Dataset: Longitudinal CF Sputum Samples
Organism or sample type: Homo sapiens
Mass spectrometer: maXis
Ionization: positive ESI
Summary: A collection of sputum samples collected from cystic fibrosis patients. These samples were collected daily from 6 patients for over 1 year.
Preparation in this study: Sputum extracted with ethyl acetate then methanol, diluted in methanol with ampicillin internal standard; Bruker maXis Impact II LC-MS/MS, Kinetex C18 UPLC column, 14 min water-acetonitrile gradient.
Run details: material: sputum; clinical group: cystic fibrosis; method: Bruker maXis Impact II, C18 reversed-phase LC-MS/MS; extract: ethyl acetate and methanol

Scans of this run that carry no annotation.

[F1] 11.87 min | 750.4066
top:
709.3796	711.3789
high:
710.3826
mid:
164.0066	184.0690	712.3859	748.5173
low:
97.1244	119.0789	123.1102	124.9950	131.0866	185.1279	209.0833	265.1994	361.2691	365.3009	385.1796	385.2664	387.1898	392.2922	445.2020	508.3640	541.5022	549.4785	575.5012	607.5439	657.3428	693.3549	693.4863	695.3840	696.4593	705.4717	713.3830	747.1531	747.6032

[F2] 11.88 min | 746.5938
top:
184.0710	709.3802
mid:
264.2605	385.2693	603.5454	710.3730	744.5855	746.6020
low:
124.9969	141.1626	185.0739	243.2444	279.2757	283.1476	339.2989	365.1634	386.2711	399.2533	420.2482	429.3733	465.2804	488.2117	538.5294	606.5864	607.5172	612.5435	631.3906	684.5125	705.4849	743.5745	744.4785

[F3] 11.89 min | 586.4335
top:
474.3133
high:
362.1913	418.2404	475.3158	530.3731
mid:
101.0613	127.0795	168.1172	173.0916	237.0670	263.1655	309.1856	323.1328	419.2509	476.3080
low:
342.2114

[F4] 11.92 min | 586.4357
top:
418.2511	474.3130
high:
362.1830	475.3174	530.3745
mid:
226.0913	240.1056	273.1145	306.1242	315.1795	419.2548	441.2391	455.2234	478.3275	478.9612	503.4576	531.3771	532.3680	586.4354
low:
135.1120	181.0835	207.0937	308.1210	458.2300	477.3058	484.3793	529.4072

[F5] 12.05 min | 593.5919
top:
310.3085
high:
311.3096	327.3335
mid:
123.0731	151.1462	161.0814	165.1240	193.0767	214.2490	241.2377	255.1301	309.3309	337.1961	351.3228	361.2404	392.3614	525.4642	573.4000

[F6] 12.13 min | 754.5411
top:
184.0703
high:
146.9807	573.4827
mid:
161.1443	323.1953	468.3356	549.4812	551.4944	552.5134	571.4724	695.4519	697.4667	697.5337	710.3712	711.3703	712.3560	712.3984	750.5881
low:
119.0782	133.0976	165.9925	206.1327	294.3152	337.2646	391.4030	441.2335	500.2933	509.4585	573.5386	574.4911	603.5403	612.5197	613.6028	688.6148	710.4338	713.3802

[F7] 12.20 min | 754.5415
top:
184.0719
high:
697.4748
mid:
146.9792	362.2961	549.4885	551.5067	571.4774	573.4885	574.4901	695.4724	711.3826	754.5461
low:
86.0885	91.0498	117.0870	147.9830	164.0109	185.1210	247.2361	392.3020	407.2024	407.2559	458.2696	478.3498	502.3439	512.4853	523.2664	552.5112	613.5599	696.4622	698.4800	707.0074	710.3835	734.6045	750.5504	752.6148

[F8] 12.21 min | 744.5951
top:
184.0705
mid:
147.1112	169.1927	185.0733	195.1406	317.2451	355.1817	365.1412	369.2287	378.2757	385.2748	413.2136	431.3644	482.3620	537.5313	559.4620	603.5370	605.4815	605.5529	683.4949	703.4801	741.4229	742.5721
low:
308.2863	427.2171	474.4346	605.6920	653.5530	684.4867	700.5499	705.4799	741.5928	741.6315

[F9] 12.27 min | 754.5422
top:
184.0698
mid:
146.9813	551.4999	573.4885	697.4836	698.4765	709.3854	754.5309
low:
104.0994	145.9916	148.9824	157.0941	164.0076	164.9926	195.0005	223.0844	249.1448	279.2630	307.2751	313.3281	325.1971	327.9361	330.2827	333.3027	335.1093	359.2627	362.2758	389.3041	393.1836	496.3282	499.4629	550.5159	611.5323	699.6555	710.3751	752.4684

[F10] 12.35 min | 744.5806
top:
184.0703
mid:
81.0667	86.0914	86.1100	123.0444	124.9952	146.9745	163.9997	166.0476	167.9771	233.1756	237.0997	239.2324	261.1855	263.2287	382.1894	385.1888	444.4160	517.4153	523.5411	537.5500	573.4708	581.2889	603.5338	605.5447	627.4205	641.4247	703.4539	723.4830	737.5096	741.5552	741.6718	742.5379	742.5683	744.5869
low:
429.2769

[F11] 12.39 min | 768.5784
top:
184.0706
mid:
95.0790	123.0355	146.9867	247.2392	283.1896	341.3007	468.8381	597.4885	609.5424	707.4974	708.5097	723.4861	727.4597	729.5321	749.9837
low:
185.0737	194.9966	277.2083	313.1105	431.2102	449.2647	459.2418	467.8132	575.5106	583.5720	628.5405	630.5474	637.3677	682.9534	710.5150	756.0306	757.5660	764.5193	766.5763	766.7075

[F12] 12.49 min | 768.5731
top:
184.0700
mid:
86.0936	120.9591	124.0804	146.9762	182.0947	331.2809	341.3028	361.2780	365.1540	394.2614	407.1989	427.2559	527.2356	561.5104	565.5577	587.5118	587.5511	605.5555	627.5467	628.5281	700.4904	707.4962	710.5092	711.5187	723.4910	727.4802	764.5201	766.5742
low:
164.9831	269.2458	311.1508	463.2473	629.5515	642.4285	725.5088
